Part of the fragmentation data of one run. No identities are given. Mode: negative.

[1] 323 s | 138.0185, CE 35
[138.0187, 1000], [108.0205, 277], [103.9192, 126], [109.0355, 116], [115.9196, 100], [96.0557, 95], [110.0390, 80], [64.0195, 66], [63.9846, 61], [98.8977, 54]

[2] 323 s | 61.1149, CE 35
[60.9919, 1000]

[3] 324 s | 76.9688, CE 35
[76.9689, 1000], [59.9841, 36], [59.9661, 33]

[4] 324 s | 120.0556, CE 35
[120.0556, 1000], [79.0289, 73], [65.9973, 58], [61.9871, 44], [88.8612, 33]

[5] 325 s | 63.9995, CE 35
[63.9914, 1000], [63.9995, 163], [63.9613, 17]

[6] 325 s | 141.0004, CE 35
[63.9613, 1000], [141.0007, 678], [74.9927, 234], [93.0334, 132], [60.0357, 127], [76.0044, 127], [122.0695, 114]

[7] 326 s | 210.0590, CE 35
[210.0591, 1000], [141.0006, 793], [156.0116, 648], [61.9872, 210], [64.9691, 164], [63.9612, 151], [92.0494, 83], [146.0965, 31], [156.0560, 26]

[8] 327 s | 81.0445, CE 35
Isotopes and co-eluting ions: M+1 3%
[81.0446, 1000], [65.0133, 179], [64.0181, 56]

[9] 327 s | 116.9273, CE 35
[116.9274, 1000], [99.9246, 193], [73.0284, 20], [90.0086, 15]

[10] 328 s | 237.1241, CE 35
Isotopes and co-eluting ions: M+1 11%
[237.1244, 1000], [193.1340, 68], [221.1341, 14], [221.1457, 11], [152.0377, 9], [150.1280, 8], [61.9872, 7], [75.0223, 7], [85.0386, 7], [173.8067, 6]
[58.9137, 6], [66.9057, 6], [72.9491, 6]

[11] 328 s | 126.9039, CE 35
[126.9040, 1000]

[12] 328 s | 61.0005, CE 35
[60.9919, 1000]

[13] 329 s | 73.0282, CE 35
[73.0283, 1000], [72.9919, 15], [73.3725, 14], [73.2675, 12], [73.4060, 12]

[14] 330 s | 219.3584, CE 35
[145.0494, 1000], [133.0651, 951], [83.0002, 841], [165.8191, 790], [52.0399, 772], [80.0213, 725], [81.8939, 718]

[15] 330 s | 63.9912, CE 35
[63.9914, 1000], [63.9612, 12]

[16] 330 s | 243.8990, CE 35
[61.9872, 1000], [197.9060, 271], [243.8992, 247], [219.9809, 46], [130.0862, 38], [226.1194, 35], [129.1024, 31]

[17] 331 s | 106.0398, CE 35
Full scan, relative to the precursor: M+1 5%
[106.0400, 1000], [65.0134, 148], [64.0181, 109], [59.9954, 40], [79.0289, 6]

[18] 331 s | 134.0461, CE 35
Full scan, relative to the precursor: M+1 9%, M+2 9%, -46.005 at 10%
[134.0462, 1000], [107.0352, 197], [92.0242, 44]

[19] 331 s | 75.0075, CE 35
[75.0076, 1000], [59.9661, 427], [72.8212, 59], [67.4300, 46], [53.0905, 43], [59.2847, 40], [68.7760, 40], [72.7321, 39], [67.9039, 37], [69.7548, 37]
[59.2474, 37], [62.8263, 37], [57.7912, 36], [56.6461, 34]

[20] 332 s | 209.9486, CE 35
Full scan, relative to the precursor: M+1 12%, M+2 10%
[61.9872, 1000], [209.9487, 492], [141.0007, 303], [156.0117, 263], [63.9613, 54], [64.9691, 52], [92.0494, 49]

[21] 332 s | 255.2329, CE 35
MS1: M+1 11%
[255.2330, 1000]

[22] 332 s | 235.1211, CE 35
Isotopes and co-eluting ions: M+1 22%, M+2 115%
[235.1213, 1000], [177.0915, 308], [218.0947, 126], [220.0976, 49], [217.1102, 42], [207.1389, 36], [217.0869, 33], [220.1466, 31], [190.0993, 24], [203.0710, 16]
[216.1025, 14], [222.9097, 12]

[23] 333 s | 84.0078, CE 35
[57.0334, 1000], [72.5229, 750], [79.3370, 713], [69.4313, 682], [59.4126, 630]

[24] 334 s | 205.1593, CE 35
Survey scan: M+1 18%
[205.1594, 1000], [166.0537, 15], [56.9946, 13], [61.9873, 11], [189.1282, 6]

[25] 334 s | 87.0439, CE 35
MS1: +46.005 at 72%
[87.0439, 1000], [69.6148, 52], [76.1096, 51], [72.6384, 44], [59.6556, 43], [69.6599, 41], [74.8478, 39], [51.5628, 35]

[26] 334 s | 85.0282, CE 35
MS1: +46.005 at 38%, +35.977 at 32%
[85.0283, 1000], [68.9550, 106], [61.9146, 78]

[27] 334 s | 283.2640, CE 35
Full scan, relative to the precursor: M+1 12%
[283.2644, 1000], [217.4461, 11]

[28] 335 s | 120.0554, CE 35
[120.0556, 1000], [61.9872, 53], [79.0290, 52], [65.0134, 41], [103.9191, 32], [70.0907, 26], [109.1081, 23], [93.0446, 23], [87.9283, 23], [73.9152, 21]
[66.0410, 21]

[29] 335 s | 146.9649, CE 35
[61.9872, 1000]

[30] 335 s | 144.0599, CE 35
[99.9246, 1000], [118.0400, 186], [65.0133, 131], [129.1005, 120], [102.1366, 115], [76.0935, 112], [69.9770, 109], [106.8693, 107], [85.9506, 104]

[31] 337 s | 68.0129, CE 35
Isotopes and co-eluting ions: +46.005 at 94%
[68.0130, 1000], [50.0024, 328], [65.9974, 40], [58.4012, 11], [54.5868, 10]

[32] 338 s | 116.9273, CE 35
[116.9275, 1000], [99.9247, 197], [73.0284, 19], [90.0086, 15]

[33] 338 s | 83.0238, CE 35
[83.0239, 1000], [66.9581, 13]

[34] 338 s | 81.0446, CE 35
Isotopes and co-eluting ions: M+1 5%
[81.0446, 1000], [65.0133, 165], [64.0181, 56]

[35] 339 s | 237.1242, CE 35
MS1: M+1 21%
[237.1243, 1000], [193.1340, 83], [61.9870, 10], [150.1279, 10], [152.0377, 9], [154.1732, 9], [210.1280, 8], [53.9326, 7], [117.9410, 7], [189.8697, 7]
[73.0710, 7], [50.9414, 7]

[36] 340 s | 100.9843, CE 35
[56.9946, 1000], [60.9920, 551], [58.0286, 350], [61.9872, 300], [84.9500, 297], [96.9429, 230]

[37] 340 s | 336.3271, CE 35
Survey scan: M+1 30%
[336.3275, 1000], [218.8326, 90], [274.8808, 79], [61.9872, 68], [58.0286, 60], [318.8879, 49], [218.8456, 33], [317.8906, 32], [258.2904, 26], [101.9475, 20]
[277.0138, 20], [104.0355, 19], [265.0659, 19]

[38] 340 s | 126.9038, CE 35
[126.9040, 1000]

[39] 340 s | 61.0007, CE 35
[60.9919, 1000]

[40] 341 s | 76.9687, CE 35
[76.9688, 1000], [59.9841, 47], [59.9661, 33]

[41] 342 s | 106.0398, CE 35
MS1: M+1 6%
[106.0399, 1000], [65.0133, 141], [64.0181, 88], [59.9953, 37], [76.9527, 6], [76.9322, 5]

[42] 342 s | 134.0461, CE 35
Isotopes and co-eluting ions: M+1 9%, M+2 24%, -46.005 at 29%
[134.0462, 1000], [107.0352, 204], [92.0243, 58], [65.0133, 16]

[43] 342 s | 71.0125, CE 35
[71.0127, 1000], [69.3921, 13], [69.3213, 12], [51.2306, 10]

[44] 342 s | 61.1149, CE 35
[60.9919, 1000]

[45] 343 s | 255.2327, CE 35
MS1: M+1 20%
[255.2330, 1000], [220.2537, 5]

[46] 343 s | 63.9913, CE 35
[63.9914, 1000], [63.9613, 6]

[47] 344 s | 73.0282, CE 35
[73.0283, 1000], [52.9850, 8]

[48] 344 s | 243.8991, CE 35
[61.9872, 1000], [243.8993, 278], [197.9059, 263], [218.0126, 35], [130.0862, 35]

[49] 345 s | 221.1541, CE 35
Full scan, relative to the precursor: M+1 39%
[221.1544, 1000], [73.0396, 61], [61.9871, 24], [159.8862, 16], [207.1388, 15], [164.0709, 15], [147.0445, 14], [134.0367, 8], [164.0836, 7], [134.0043, 7]
[122.0466, 7], [106.9976, 7], [156.9896, 7], [71.0492, 7], [75.8910, 6], [74.0627, 6], [52.9948, 6], [59.9060, 6]

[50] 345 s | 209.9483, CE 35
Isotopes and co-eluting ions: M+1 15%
[61.9872, 1000], [209.9488, 524], [141.0007, 390], [156.0117, 302], [64.9691, 77], [63.9613, 57], [92.0494, 43]

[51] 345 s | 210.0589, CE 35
[61.9872, 1000], [210.0591, 464], [141.0006, 349], [156.0117, 278], [64.9691, 66], [63.9613, 64], [92.0494, 38]

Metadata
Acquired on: Q Exactive
Sample: latitude and longitude as deposited: 48.15 N, 123.01 W; setting: Puget Sound seawater, 8 m depth, summer; treatment: 13C7,15N-labelled homarine; time: 24 hours; material: marine particulate matter on filter; dose: 90 nM; method: HILIC negative mode DDA
Dataset: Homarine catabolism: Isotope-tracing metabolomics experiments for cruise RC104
